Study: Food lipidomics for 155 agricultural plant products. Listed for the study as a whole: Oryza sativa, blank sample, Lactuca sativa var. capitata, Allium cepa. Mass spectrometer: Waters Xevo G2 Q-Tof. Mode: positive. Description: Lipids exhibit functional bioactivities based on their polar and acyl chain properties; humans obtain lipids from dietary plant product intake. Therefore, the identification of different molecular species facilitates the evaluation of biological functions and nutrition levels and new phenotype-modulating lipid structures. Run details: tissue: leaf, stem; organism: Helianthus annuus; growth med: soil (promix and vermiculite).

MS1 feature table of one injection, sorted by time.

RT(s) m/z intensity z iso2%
453 928.763 3.4e2 - -
454 715.500 1.1e3 - -
454 1061.914 7.7e2 - -
454 893.551 7.3e2 - -
454 643.653 5.3e2 - -
454 1110.924 5.1e2 - -
454 580.569 3.6e2 - -
454 392.284 3.2e2 - -
455 712.493 1.2e3 - -
455 190.957 8.9e2 - -
455 575.503 8.2e2 - -
455 551.422 7.6e2 - -
455 870.702 7.0e2 - -
455 766.689 6.5e2 - -
455 673.491 5.0e2 - -
455 765.650 4.7e2 - -
455 543.496 4.1e2 - -
455 335.271 3.6e2 - -
455 1466.998 3.2e2 - -
455 895.538 3.1e2 - -
455 147.932 1.4e3 - -
455 444.373 1.3e3 - -
455 177.163 9.0e2 - -
455 188.959 9.0e2 - -
455 1180.824 5.2e2 - -
455 241.206 4.1e2 - -
455 129.103 3.6e2 - -
456 745.585 4.5e2 - -
456 269.229 4.4e2 - -
456 625.432 4.0e2 - -
456 760.572 4.0e2 - -
456 926.759 3.7e2 - -
456 183.148 3.5e2 - -
456 1180.796 1.2e3 - -
456 203.180 9.1e2 - -
456 445.380 9.0e2 - -
456 190.959 7.6e2 - -
456 391.338 7.2e2 - -
456 713.490 6.5e2 - -
456 782.555 5.4e2 - -
456 579.417 5.4e2 - -
456 1464.009 5.2e2 - -
456 699.543 3.2e2 - -
457 149.931 1.3e3 - -
457 715.527 1.1e3 - -
457 551.429 8.5e2 - -
457 928.788 8.2e2 - -
457 596.490 6.2e2 - -
457 654.625 6.1e2 - -
457 597.433 6.0e2 - -
457 689.510 3.7e2 - -
457 1468.028 3.2e2 - -
458 654.611 9.1e2 - -
458 754.692 8.4e2 1 -
458 1009.856 6.0e2 - -
458 695.461 5.9e2 - -
458 575.515 5.3e2 - -
458 710.476 4.0e2 - -
460 939.802 1.2e3 - -
460 764.640 9.1e2 - -
460 691.510 8.6e2 - -
460 758.577 7.1e2 - -
460 959.629 6.2e2 - -
460 924.778 6.1e2 - -
461 915.685 1.3e3 - -
461 1010.844 1.2e3 1 -
461 688.491 7.7e2 - -
461 874.689 6.9e2 - -
461 908.782 6.5e2 - -
461 1024.858 6.5e2 - -
461 756.560 5.4e2 - -
462 923.792 1.2e3 - -
462 943.822 1.1e3 - -
462 692.517 6.6e2 - -
462 890.544 6.6e2 - -
462 909.542 5.5e2 - -
462 983.804 4.6e2 - -
464 894.550 9.9e2 - -
464 966.803 5.7e2 - -
466 1053.882 4.8e2 - -
466 859.743 3.8e2 - -
466 782.565 3.5e2 - -
467 818.730 8.5e2 - -
467 994.865 7.0e2 1 -
467 717.435 5.0e2 - -
467 845.737 1.3e3 - -
467 171.148 4.5e2 - -
467 1038.857 3.5e2 - -
468 882.744 1.3e3 1 -
468 780.676 1.1e3 - -
468 872.570 8.1e2 - -
468 893.543 7.8e2 - -
468 169.134 6.7e2 - -
468 747.615 5.9e2 - -
468 697.486 4.0e2 - -
468 129.103 3.2e2 - -
469 871.588 1.2e3 - -
469 772.604 1.1e3 - -
469 770.683 1.0e3 - -
469 712.505 9.6e2 - -
